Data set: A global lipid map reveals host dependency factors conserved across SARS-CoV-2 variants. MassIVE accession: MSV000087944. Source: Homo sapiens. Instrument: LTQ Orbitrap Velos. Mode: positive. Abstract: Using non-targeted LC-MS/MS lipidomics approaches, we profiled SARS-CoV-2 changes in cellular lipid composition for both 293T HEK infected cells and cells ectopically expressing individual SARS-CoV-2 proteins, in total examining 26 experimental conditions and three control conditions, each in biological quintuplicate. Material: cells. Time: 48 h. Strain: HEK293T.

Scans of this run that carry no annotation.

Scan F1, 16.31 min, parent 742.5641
strong (>30%): 683.4871
medium (5-30%): 184.0432 535.5685 570.6266 618.5682
weak (<5%): 208.1066 559.5312 601.6139 724.3984

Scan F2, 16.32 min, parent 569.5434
strong (>30%): 225.2058 271.2400
medium (5-30%): 135.0922 149.0504 171.1459 253.2749 327.2719 495.5032 551.5147
weak (<5%): 121.0863 137.1072 151.1795 177.1672 207.2361 251.2237

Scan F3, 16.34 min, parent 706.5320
strong (>30%): 184.0743
medium (5-30%): 185.0779 186.0787

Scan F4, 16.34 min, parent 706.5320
strong (>30%): 184.0296 185.0303
medium (5-30%): 186.0673

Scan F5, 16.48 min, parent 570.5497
strong (>30%): 225.2027 272.3351
medium (5-30%): 121.1000 123.1472 135.0468 149.1477 328.3344 371.4064 496.5768 552.5190 553.4658
weak (<5%): 125.1378 137.1075 158.1829 172.2087

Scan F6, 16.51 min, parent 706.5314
strong (>30%): 184.0742
medium (5-30%): 185.0778 186.0786

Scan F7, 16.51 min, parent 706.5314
strong (>30%): 184.0211
medium (5-30%): 185.0126 186.0168

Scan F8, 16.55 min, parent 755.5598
strong (>30%): 184.0742 570.5499
medium (5-30%): 185.0780 222.0147
weak (<5%): 225.2222 272.2989 346.3365 572.4774

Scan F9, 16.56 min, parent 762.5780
strong (>30%): 184.0741
medium (5-30%): 579.4884 621.4929
weak (<5%): 113.0522 266.7433 270.7077 272.2219 273.7694 319.3067 345.2126 465.1136 531.2202 651.3379

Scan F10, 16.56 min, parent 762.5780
strong (>30%): 621.5146
medium (5-30%): 184.0489 563.4658 576.7137 577.6228 702.3834 703.6180 704.6721 732.3047 744.6114
weak (<5%): 337.3318 579.6785 666.5270 680.6508

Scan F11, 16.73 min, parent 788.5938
strong (>30%): 603.6075 730.6324
medium (5-30%): 183.9711 343.2977 577.5278 589.5840 601.6440 602.5435 647.5539 728.4837 729.4957 745.3611 770.7684 771.6649
weak (<5%): 346.2953 423.5110 476.4203 545.4390 588.4840 646.9058 689.9709 701.5593 713.9601 759.1567 770.0017

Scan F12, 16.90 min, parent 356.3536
strong (>30%): 106.1049 253.2610
medium (5-30%): 87.1223 88.0513 104.0643 149.1681 193.1447 248.1666 249.2715 265.1430 313.3599
